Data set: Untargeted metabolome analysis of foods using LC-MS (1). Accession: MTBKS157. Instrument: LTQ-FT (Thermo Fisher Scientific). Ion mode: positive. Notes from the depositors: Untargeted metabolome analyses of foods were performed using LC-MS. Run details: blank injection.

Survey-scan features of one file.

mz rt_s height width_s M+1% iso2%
552.432 2459 3.5e3 32 - -
424.950 2459 3.0e3 24 - -
394.596 2461 3.2e3 78 - -
520.332 2463 5.6e3 18 29 -
613.776 2465 5.6e3 8 - -
789.138 2465 4.0e3 14 - -
394.577 2465 3.2e3 19 - -
424.927 2465 3.1e3 21 - -
460.337 2465 2.5e3 21 - -
886.630 2473 2.8e3 13 - -
424.945 2475 2.8e3 21 - -
394.589 2475 2.7e3 13 - -
613.800 2478 5.3e3 15 - -
690.522 2478 5.1e3 15 - -
789.166 2478 3.9e3 15 - -
552.423 2478 3.5e3 21 - -
1380.994 2478 2.6e3 11 - -
227.983 2482 2.6e3 17 - -
199.987 2482 2.5e3 15 - -
424.952 2484 3.0e3 20 - -
199.988 2484 2.6e3 10 - -
266.232 2486 2.5e3 38 - -
392.287 2488 4.6e3 139 - -
325.210 2490 3.1e3 55 - -
690.542 2493 4.7e3 22 - -
789.190 2495 3.8e3 24 - -
1381.037 2495 2.8e3 22 - -
249.206 2497 4.2e3 41 - -
613.837 2500 4.3e3 16 - -
789.210 2500 3.5e3 18 - -
394.616 2500 2.5e3 9 - -
613.846 2502 4.7e3 9 - -
198.185 2502 3.1e3 110 - -
394.620 2502 2.7e3 19 - -
613.810 2509 4.7e3 14 - -
789.176 2509 3.5e3 14 - -
552.432 2509 3.4e3 14 - -
394.597 2509 2.9e3 12 - -
424.950 2509 2.8e3 12 - -
690.526 2511 3.3e3 12 - -
249.206 2516 3.1e3 33 - -
690.560 2518 5.3e3 30 - -
613.834 2518 5.1e3 27 - -
789.212 2518 3.0e3 12 - -
789.200 2523 4.1e3 30 - -
690.524 2528 3.4e3 7 - -
394.599 2534 2.6e3 21 - -
789.186 2537 3.9e3 26 - -
552.443 2539 3.4e3 37 - -
424.955 2539 2.7e3 18 - -
394.604 2539 2.6e3 21 - -
613.823 2541 5.6e3 30 - -
690.548 2541 5.3e3 44 - -
552.447 2541 3.6e3 16 - -
424.961 2544 3.0e3 49 - -
690.567 2551 5.5e3 14 - -
613.840 2551 5.3e3 9 - -
552.456 2551 3.4e3 16 - -
789.215 2553 4.1e3 9 - -
552.462 2553 3.6e3 17 - -
690.517 2561 5.2e3 19 - -
394.588 2564 3.0e3 22 - -
424.940 2564 2.9e3 44 - -
613.809 2566 5.1e3 11 - -
394.590 2566 2.8e3 47 - -
591.358 2568 2.7e3 15 - -
424.932 2568 2.5e3 17 - -
227.983 2572 3.0e3 29 - -
199.988 2575 3.9e3 11 - -
199.987 2575 2.7e3 15 - -
227.982 2575 2.6e3 13 - -
613.779 2577 6.1e3 18 - -
552.403 2577 4.4e3 18 - -
789.137 2577 4.3e3 15 - -
394.574 2577 3.9e3 15 - -
424.927 2577 3.7e3 15 - -
460.339 2577 2.6e3 6 - -
920.652 2577 2.5e3 15 - -
566.916 2577 2.4e3 16 - -
566.515 2579 3.6e3 18 - -
566.715 2579 3.5e3 18 - -
707.892 2581 3.1e3 16 - -
1381.010 2581 2.9e3 18 - -
266.232 2581 2.5e3 74 - -
690.527 2583 6.0e3 53 - -
613.805 2583 5.5e3 36 - -
789.173 2583 4.3e3 25 - -
552.428 2583 4.1e3 24 - -
424.947 2583 3.3e3 40 - -
394.595 2583 3.0e3 18 - -
249.206 2588 3.5e3 82 - -
199.988 2590 3.5e3 9 - -
552.440 2593 2.5e3 25 - -
690.547 2595 4.1e3 20 - -
613.819 2595 3.8e3 11 - -
690.512 2599 5.2e3 20 - -
789.156 2599 4.5e3 65 - -
552.417 2599 3.1e3 55 - -
552.421 2604 2.9e3 17 - -
516.972 2606 3.9e3 1307 - -
